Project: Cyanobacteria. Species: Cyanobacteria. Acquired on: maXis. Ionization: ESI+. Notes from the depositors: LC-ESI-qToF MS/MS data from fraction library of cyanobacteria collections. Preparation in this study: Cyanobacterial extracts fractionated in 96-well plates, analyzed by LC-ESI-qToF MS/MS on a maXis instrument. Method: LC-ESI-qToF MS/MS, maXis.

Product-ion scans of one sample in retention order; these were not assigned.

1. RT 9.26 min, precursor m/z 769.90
158.96/4;226.95/8;362.92/3;498.90/5;634.89/3;725.54/8;766.50/7;767.51/7;769.52/100;769.69/4

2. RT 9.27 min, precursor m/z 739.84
168.10/9;226.95/7;381.30/12;382.30/22;391.20/7;583.39/8;627.35/9;737.46/9;737.50/9;739.47/100

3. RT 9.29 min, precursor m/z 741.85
226.95/12;259.12/8;264.92/8;322.06/8;383.01/9;472.91/9;634.91/8;641.15/7;739.48/77;741.49/100

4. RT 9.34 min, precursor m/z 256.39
95.08/3;111.11/3;113.42/3;126.14/3;128.05/3;154.94/3;238.25/4;254.17/3;256.26/100;256.30/6

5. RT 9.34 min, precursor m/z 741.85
226.95/14;252.02/9;294.94/15;377.76/9;604.36/8;673.19/10;711.52/10;723.48/10;739.48/16;741.49/100

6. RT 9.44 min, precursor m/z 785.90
120.99/23;184.07/22;226.95/63;350.04/24;383.30/22;391.28/34;584.77/23;656.38/25;660.42/24;785.52/100

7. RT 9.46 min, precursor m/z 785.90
99.17/15;158.97/15;226.95/33;419.23/23;434.33/16;445.18/21;597.72/17;740.46/15;783.49/23;785.52/100

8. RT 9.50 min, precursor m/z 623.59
476.22/10;535.27/8;545.25/20;546.26/24;548.26/9;573.25/9;605.27/13;606.29/8;620.43/7;623.29/100

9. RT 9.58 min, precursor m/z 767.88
158.96/16;226.95/32;241.27/11;342.17/10;430.92/12;498.89/18;634.88/16;725.54/11;765.50/14;767.51/100

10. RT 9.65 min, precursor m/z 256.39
97.10/9;119.10/7;121.10/8;140.15/9;164.26/8;178.99/7;188.98/7;189.17/8;233.90/8;256.26/100

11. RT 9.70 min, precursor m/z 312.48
168.37/4;169.03/4;175.96/5;200.86/4;269.17/4;270.28/4;277.22/4;298.01/4;310.30/6;312.32/100

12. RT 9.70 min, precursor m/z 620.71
158.96/9;263.12/8;333.06/9;400.83/8;523.22/13;551.31/9;555.46/9;617.46/9;620.41/100;620.91/31

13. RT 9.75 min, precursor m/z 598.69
226.95/11;430.91/9;442.87/11;577.60/10;595.37/10;595.92/17;596.37/10;596.92/10;598.40/100;598.90/81

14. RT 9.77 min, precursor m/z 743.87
226.95/20;252.88/9;269.13/9;362.93/9;423.34/12;429.10/9;676.49/10;740.48/15;741.49/75;743.50/100

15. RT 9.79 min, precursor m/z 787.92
174.93/2;226.95/4;391.27/4;392.28/2;419.24/6;468.25/1;477.31/2;785.52/3;786.06/3;787.53/100

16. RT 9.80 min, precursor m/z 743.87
167.10/6;226.95/5;337.22/5;577.36/5;604.57/5;612.36/5;612.85/5;729.52/6;741.49/37;743.50/100

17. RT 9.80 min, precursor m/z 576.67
218.92/7;276.65/10;305.15/7;336.86/8;371.16/8;444.87/8;573.46/9;574.40/20;576.38/100;576.89/57

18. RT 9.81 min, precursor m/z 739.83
173.08/26;216.92/25;222.12/26;226.95/58;242.93/26;262.94/25;319.14/28;539.36/31;737.48/36;739.47/100

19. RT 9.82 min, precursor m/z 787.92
226.95/3;243.94/2;391.28/4;414.46/2;419.24/10;420.24/4;554.52/2;647.29/2;785.53/3;787.53/100

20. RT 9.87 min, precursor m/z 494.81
158.96/2;220.93/2;226.95/8;242.29/3;288.92/2;356.91/3;357.14/2;468.14/2;493.22/2;494.56/100

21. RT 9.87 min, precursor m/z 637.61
226.95/15;430.92/12;486.21/11;559.27/40;560.27/25;561.28/12;587.26/13;605.26/11;619.30/19;637.30/100

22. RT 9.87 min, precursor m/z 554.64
174.15/10;177.98/12;317.15/12;352.96/10;540.55/10;543.38/11;551.35/14;552.76/10;554.37/100;554.87/58

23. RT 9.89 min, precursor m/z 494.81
110.10/1;226.95/7;288.92/3;288.95/1;362.92/1;381.30/1;453.79/3;492.55/3;493.29/1;494.56/100

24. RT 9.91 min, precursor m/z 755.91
135.05/8;226.94/16;305.22/9;323.19/9;444.18/9;624.84/9;711.56/9;712.55/9;751.90/8;755.54/100

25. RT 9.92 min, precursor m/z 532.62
158.97/9;254.14/10;331.88/11;367.31/15;522.37/10;530.54/13;530.84/10;530.90/10;532.36/100;532.86/49

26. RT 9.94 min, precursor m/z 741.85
200.95/3;226.95/6;466.52/3;469.92/3;498.90/3;603.36/2;604.49/2;723.48/3;739.47/8;741.49/100

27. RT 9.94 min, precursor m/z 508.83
188.61/14;199.62/9;256.30/14;305.18/9;340.36/10;373.71/10;492.54/10;506.32/10;507.29/28;508.58/100

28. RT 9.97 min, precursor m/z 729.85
158.97/2;430.91/3;531.37/2;605.37/3;685.43/2;686.44/2;727.40/2;727.50/5;729.49/100;729.78/2

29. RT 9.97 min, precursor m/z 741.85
494.31/5;523.25/4;632.89/5;702.86/4;705.46/6;722.46/5;723.48/8;728.45/5;739.48/20;741.49/100

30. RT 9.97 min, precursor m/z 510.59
226.95/13;309.90/12;329.24/10;492.51/9;499.84/9;507.42/13;508.58/100;510.34/80;510.57/11;510.85/59

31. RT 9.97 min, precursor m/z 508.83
133.08/11;199.12/14;226.95/11;375.89/12;397.29/12;440.14/13;454.47/11;480.77/13;507.32/30;508.58/100

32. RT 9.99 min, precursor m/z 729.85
281.27/1;329.24/2;494.56/1;578.83/2;685.43/2;686.44/2;727.46/4;727.51/4;729.49/100;729.73/1

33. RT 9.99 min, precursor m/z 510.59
215.79/6;265.16/6;329.24/10;499.36/10;501.74/7;508.58/100;510.34/52;510.56/9;510.58/8;510.85/47

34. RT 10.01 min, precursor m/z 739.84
226.95/6;320.87/5;349.64/4;361.20/4;362.94/4;400.79/4;401.27/7;669.17/4;721.46/5;739.48/100

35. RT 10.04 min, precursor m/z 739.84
135.12/3;242.92/4;362.92/4;401.27/4;401.29/3;430.91/5;456.84/4;601.20/5;723.48/4;739.48/100

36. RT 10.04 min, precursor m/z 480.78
129.98/6;226.96/7;258.28/7;297.81/6;358.13/7;367.31/6;466.38/6;476.16/7;480.55/100;480.62/7

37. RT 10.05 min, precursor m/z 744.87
226.95/11;321.16/11;391.88/10;625.34/10;700.47/9;709.43/14;740.69/10;741.49/96;742.49/69;744.51/100

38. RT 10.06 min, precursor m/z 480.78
210.11/6;254.28/8;256.26/6;264.23/6;270.31/6;283.18/6;415.29/6;478.53/6;479.22/7;480.55/100

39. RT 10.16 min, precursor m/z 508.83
127.07/6;144.08/6;270.32/6;276.16/6;371.16/10;410.47/6;440.40/5;451.81/5;452.80/6;508.58/100

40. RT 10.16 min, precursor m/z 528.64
226.95/17;272.12/18;315.14/21;387.35/16;388.28/33;389.28/25;492.88/16;496.35/28;524.87/16;528.39/100

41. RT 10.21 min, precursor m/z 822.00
128.95/61;226.95/100;318.86/61;362.93/69;375.41/72;493.44/60;606.15/60;647.78/66;669.82/63;821.68/76

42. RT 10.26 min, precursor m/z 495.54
226.95/4;242.29/1;294.93/1;362.93/2;430.91/1;495.20/1;495.30/100;495.57/32;495.69/1;495.84/1

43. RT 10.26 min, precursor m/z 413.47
89.87/5;173.08/5;206.17/5;301.14/10;410.48/8;411.32/9;411.48/10;413.27/100;413.38/6;413.48/5

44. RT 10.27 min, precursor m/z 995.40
158.97/5;216.92/5;226.95/8;362.92/8;509.16/5;522.60/100;523.60/33;523.72/8;524.61/12;636.22/5

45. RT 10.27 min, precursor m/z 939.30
226.95/28;394.37/7;466.53/100;467.54/44;468.53/10;549.31/8;562.49/9;566.88/20;613.78/8;684.49/8

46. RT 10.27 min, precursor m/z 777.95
158.96/22;182.45/9;220.93/10;226.95/14;233.18/10;306.89/10;353.17/11;393.29/10;702.88/10;777.57/100

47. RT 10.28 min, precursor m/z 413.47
159.11/5;161.13/4;177.13/5;301.14/7;395.36/7;396.37/4;410.47/12;411.48/6;413.27/100;413.38/10

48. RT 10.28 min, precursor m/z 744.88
200.95/5;226.95/4;320.87/4;631.38/4;631.42/4;740.48/5;741.49/72;742.49/47;744.51/100;744.84/5

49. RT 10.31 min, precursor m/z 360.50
61.72/5;89.02/4;134.77/7;158.96/7;188.02/6;188.07/5;226.95/15;289.09/5;319.16/4;360.32/100

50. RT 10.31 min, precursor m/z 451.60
147.13/7;244.91/6;259.13/6;314.98/6;319.30/6;321.31/6;413.27/14;414.28/14;451.31/5;451.37/100

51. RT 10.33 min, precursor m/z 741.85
347.18/2;405.22/1;543.38/1;545.38/2;603.35/3;634.32/1;697.50/1;705.81/1;739.48/8;741.49/100

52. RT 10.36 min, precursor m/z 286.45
95.10/5;126.33/4;216.92/4;219.12/4;240.10/5;242.74/6;261.89/5;284.29/100;284.38/6;286.31/41

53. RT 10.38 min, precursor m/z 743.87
158.96/2;195.24/1;226.95/3;405.22/2;423.26/1;605.37/2;631.37/2;740.47/2;741.49/23;743.51/100

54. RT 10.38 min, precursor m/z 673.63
226.94/9;338.34/11;509.19/11;510.20/10;527.20/12;599.26/7;641.29/7;642.28/11;643.28/12;673.30/100

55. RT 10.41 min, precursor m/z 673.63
527.20/16;542.23/14;641.28/13;642.28/23;643.28/14;670.60/18;671.46/15;671.60/12;671.64/17;673.30/100

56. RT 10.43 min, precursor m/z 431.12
158.96/25;162.27/9;184.89/20;185.36/10;226.95/100;227.96/9;294.93/11;311.28/14;326.22/9;365.09/9

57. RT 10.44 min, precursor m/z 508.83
226.94/4;242.28/4;257.09/6;294.96/5;326.33/4;411.06/5;466.16/4;506.46/4;508.58/100;509.19/4

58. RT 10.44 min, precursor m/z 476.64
223.85/16;287.27/16;334.27/22;346.27/23;347.28/28;348.27/15;416.39/15;454.81/16;458.41/17;476.40/100

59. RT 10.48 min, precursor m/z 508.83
46.96/6;158.96/7;226.95/10;303.89/6;306.90/9;330.24/6;330.84/6;371.16/7;489.83/6;508.58/100

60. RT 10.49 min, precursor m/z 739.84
129.99/31;158.96/52;221.14/25;226.95/100;321.16/32;536.79/27;608.87/27;631.39/26;736.49/31;739.48/69

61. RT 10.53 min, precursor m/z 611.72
226.95/9;227.20/12;243.18/9;297.94/10;541.82/9;582.92/9;589.44/10;611.42/100;611.93/79;612.01/10

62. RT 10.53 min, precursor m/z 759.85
158.96/11;226.95/20;268.96/12;468.07/16;475.78/14;496.25/11;522.60/11;756.52/32;757.02/24;759.48/100

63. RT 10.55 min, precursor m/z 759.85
226.95/8;362.92/5;390.31/6;430.90/6;490.88/4;522.60/4;616.41/4;756.53/5;757.51/5;759.48/100

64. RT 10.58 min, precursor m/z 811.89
226.95/4;743.51/100;744.51/32;745.51/20;809.54/3;811.49/8

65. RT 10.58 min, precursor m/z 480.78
201.03/4;226.95/4;242.28/5;341.13/5;363.82/4;446.26/6;450.07/6;452.13/4;480.55/100;480.65/5

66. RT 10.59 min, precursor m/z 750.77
226.95/6;709.38/100;710.38/45;711.38/60;712.38/23;745.50/6;746.51/39;746.85/6;747.52/19;748.52/7

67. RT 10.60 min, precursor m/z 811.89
158.96/4;226.95/6;430.91/3;743.51/100;744.51/39;745.51/11

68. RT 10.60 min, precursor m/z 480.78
228.27/5;257.31/5;275.16/6;327.19/6;437.35/5;440.88/6;457.07/6;479.26/6;480.40/5;480.55/100

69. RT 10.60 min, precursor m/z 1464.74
158.96/3;743.51/100;744.51/51;745.51/13

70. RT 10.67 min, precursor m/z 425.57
62.94/4;165.02/3;214.57/3;228.27/4;329.28/3;357.14/3;423.34/4;425.29/7;425.36/100;425.49/7

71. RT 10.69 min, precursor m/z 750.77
226.95/3;693.35/3;709.38/100;710.38/41;711.38/49;712.38/21;713.38/5;747.85/3;750.41/3

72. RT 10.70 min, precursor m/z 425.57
218.92/6;226.95/6;338.65/7;340.35/6;383.21/6;423.33/6;425.28/10;425.36/100;425.44/6;425.49/7

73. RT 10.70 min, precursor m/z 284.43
128.09/8;205.14/7;223.60/6;243.89/8;248.87/7;250.13/6;276.91/6;284.25/6;284.29/100

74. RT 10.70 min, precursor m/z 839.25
50.96/8;158.96/12;226.95/100;362.92/17;430.91/22;498.89/11;566.89/18;634.87/15;702.86/25;770.84/10

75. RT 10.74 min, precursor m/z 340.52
162.91/6;166.32/6;178.95/5;184.89/5;212.21/5;255.14/5;321.31/6;338.34/13;340.36/100;340.67/8

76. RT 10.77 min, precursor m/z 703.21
158.96/34;226.95/58;294.94/23;362.93/38;430.91/100;498.90/16;566.89/23;634.86/13;699.47/32;700.48/23

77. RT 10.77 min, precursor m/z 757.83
226.95/9;341.26/9;420.89/11;559.00/8;712.38/21;713.39/31;732.96/8;754.51/9;755.54/12;757.46/100

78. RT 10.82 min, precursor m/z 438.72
151.14/1;179.50/1;303.00/1;315.16/2;331.33/1;352.36/1;371.16/2;406.23/1;406.71/1;438.50/100

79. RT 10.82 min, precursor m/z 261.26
52.76/8;117.96/5;118.96/6;122.33/7;123.96/6;259.11/6;259.42/6;261.13/100;261.18/6;261.31/6

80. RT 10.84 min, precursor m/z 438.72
111.11/1;158.97/1;214.25/2;226.95/1;369.26/1;371.16/3;388.75/1;389.72/1;438.50/100;438.79/1

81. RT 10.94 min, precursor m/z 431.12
90.98/7;158.96/27;168.46/7;226.95/100;227.95/10;256.55/7;362.93/10;365.98/7;428.24/6;429.22/6

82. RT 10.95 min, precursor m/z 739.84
226.95/54;262.93/28;294.94/30;362.93/40;391.21/45;430.91/25;587.39/28;605.37/31;606.37/45;739.48/100

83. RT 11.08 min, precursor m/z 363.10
158.96/83;159.97/5;226.95/100;227.95/8;263.12/6;293.11/6;343.23/6;361.19/7;363.16/6;363.21/8

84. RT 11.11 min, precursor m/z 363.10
158.96/100;158.99/8;226.95/98;227.95/8;340.30/6;360.23/7;361.15/7;361.18/10;361.33/10;363.25/19

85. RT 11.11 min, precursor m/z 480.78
215.26/5;254.29/5;256.26/5;282.04/5;329.25/5;441.30/6;442.31/7;480.41/5;480.55/100;480.73/6

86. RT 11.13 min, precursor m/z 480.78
177.11/3;226.95/3;256.30/4;404.24/3;441.29/7;442.30/4;450.76/3;459.32/2;478.50/4;480.55/100

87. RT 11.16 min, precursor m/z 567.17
158.96/47;226.95/93;294.94/27;296.34/14;362.92/100;430.92/71;563.50/31;564.30/15;564.50/26;564.60/17

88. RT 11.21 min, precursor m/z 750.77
616.56/3;693.35/5;709.38/100;710.38/38;711.38/50;712.38/19;713.39/5

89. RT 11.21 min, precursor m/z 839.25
158.96/21;226.95/100;362.92/25;430.91/34;498.90/15;566.88/39;634.88/20;675.59/11;702.86/42;837.56/11

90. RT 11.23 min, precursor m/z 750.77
693.34/4;695.35/3;709.38/100;710.38/40;711.38/45;712.38/21;713.38/3;750.40/3

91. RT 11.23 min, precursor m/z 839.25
226.95/100;294.93/17;301.17/11;362.92/56;430.91/40;566.89/24;634.87/12;702.86/30;703.86/14;770.85/24

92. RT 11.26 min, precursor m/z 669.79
135.00/8;158.96/18;226.95/53;226.98/10;362.93/14;430.91/27;498.89/16;499.91/11;669.47/100;669.97/52

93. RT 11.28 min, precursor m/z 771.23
158.96/23;226.95/100;362.92/31;430.91/32;498.90/35;499.90/17;566.89/24;634.87/21;769.52/34;771.52/21

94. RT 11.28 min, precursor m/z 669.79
158.96/11;226.95/57;312.30/8;362.92/19;430.92/17;667.40/7;667.48/8;669.46/100;669.97/66;670.04/9

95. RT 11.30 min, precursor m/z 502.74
226.95/13;227.96/10;252.88/11;320.86/14;437.23/6;499.38/5;500.36/8;500.52/11;502.36/7;502.50/100

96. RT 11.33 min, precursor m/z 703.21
158.96/37;158.99/14;226.95/87;294.94/13;362.92/49;430.91/100;431.91/28;498.90/28;669.47/21;669.97/16

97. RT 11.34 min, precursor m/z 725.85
216.93/12;226.95/28;456.84/11;657.43/11;685.44/100;686.44/40;687.45/19;722.47/13;723.47/13;725.50/38

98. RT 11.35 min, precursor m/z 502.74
184.88/11;226.95/10;227.96/5;321.87/6;339.30/7;371.16/8;500.51/7;502.35/6;502.49/100;502.60/6

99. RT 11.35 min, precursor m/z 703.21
158.96/31;226.95/60;362.93/33;430.91/100;495.26/11;498.90/20;499.91/13;566.89/22;669.46/21;701.39/13

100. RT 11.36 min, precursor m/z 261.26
150.06/7;159.12/6;162.09/6;178.98/6;198.99/6;234.97/7;237.11/9;258.18/6;259.15/7;261.13/100

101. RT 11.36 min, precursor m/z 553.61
206.04/5;362.92/9;441.21/21;497.28/100;498.28/27;550.62/14;551.36/14;551.63/6;553.38/8;553.89/12

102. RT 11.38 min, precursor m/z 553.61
226.95/4;441.21/10;497.28/100;498.28/32;499.28/11;550.63/4;551.35/9;551.64/4;553.36/6;553.88/4

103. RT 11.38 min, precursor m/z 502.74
162.94/6;184.89/7;226.95/7;227.95/17;228.96/8;269.92/6;367.21/6;465.38/6;500.52/10;502.49/100

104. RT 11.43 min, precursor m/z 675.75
128.95/10;198.11/9;204.04/11;226.95/12;280.85/11;333.94/9;615.55/9;631.46/11;640.95/12;675.42/100

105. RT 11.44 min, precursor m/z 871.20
226.95/100;362.92/23;430.91/20;498.90/29;566.90/20;634.87/14;702.86/23;867.57/15;867.62/19;869.67/24

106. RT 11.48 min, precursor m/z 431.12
158.96/30;226.95/100;294.93/9;320.86/10;362.92/18;364.99/7;428.33/7;429.37/7;431.22/9;431.29/12

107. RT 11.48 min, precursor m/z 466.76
158.96/18;265.96/12;335.05/7;400.96/7;421.18/7;427.93/8;447.41/7;464.51/8;466.53/100;466.80/9

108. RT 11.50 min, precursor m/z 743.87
158.96/3;226.95/3;321.17/2;533.31/2;534.31/2;631.37/2;632.39/3;741.49/5;741.58/2;743.51/100

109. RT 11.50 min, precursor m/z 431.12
91.01/7;129.99/8;156.99/14;158.93/7;158.96/38;226.95/100;362.92/11;365.15/8;429.25/8;429.31/20

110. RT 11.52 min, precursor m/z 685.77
226.95/12;253.16/4;362.93/4;430.91/7;616.57/6;617.57/5;618.57/6;683.44/11;685.44/100;685.54/6

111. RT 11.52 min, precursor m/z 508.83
142.97/4;226.95/5;284.33/4;371.15/5;385.23/4;469.34/6;502.90/5;505.51/6;507.32/10;508.58/100

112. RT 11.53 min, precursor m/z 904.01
226.95/100;362.92/18;430.92/20;537.25/10;565.25/17;625.26/16;634.88/20;641.13/8;702.87/10;770.85/15

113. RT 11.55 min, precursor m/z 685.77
158.96/6;226.95/14;362.92/7;376.31/5;430.91/7;616.56/8;617.57/4;683.44/14;685.44/100;685.52/5

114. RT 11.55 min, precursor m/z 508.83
226.95/6;256.30/5;282.31/4;287.07/5;351.85/5;381.80/5;494.55/4;506.57/5;507.20/6;508.58/100

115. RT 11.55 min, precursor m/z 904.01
158.96/35;226.95/100;362.92/20;430.91/27;566.89/15;625.26/19;626.25/15;634.87/25;702.87/18;770.85/20

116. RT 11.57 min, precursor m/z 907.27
226.95/100;430.91/25;498.90/27;537.25/28;566.89/29;634.88/49;702.87/35;770.86/24;903.56/32;904.57/49

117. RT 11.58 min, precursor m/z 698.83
110.96/9;150.12/10;226.95/100;362.93/26;388.87/10;430.91/49;498.91/9;566.89/33;698.48/43;698.99/43

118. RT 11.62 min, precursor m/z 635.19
158.96/38;185.14/11;226.95/89;362.93/100;430.91/39;431.92/11;498.90/25;633.42/18;633.51/11;634.90/16
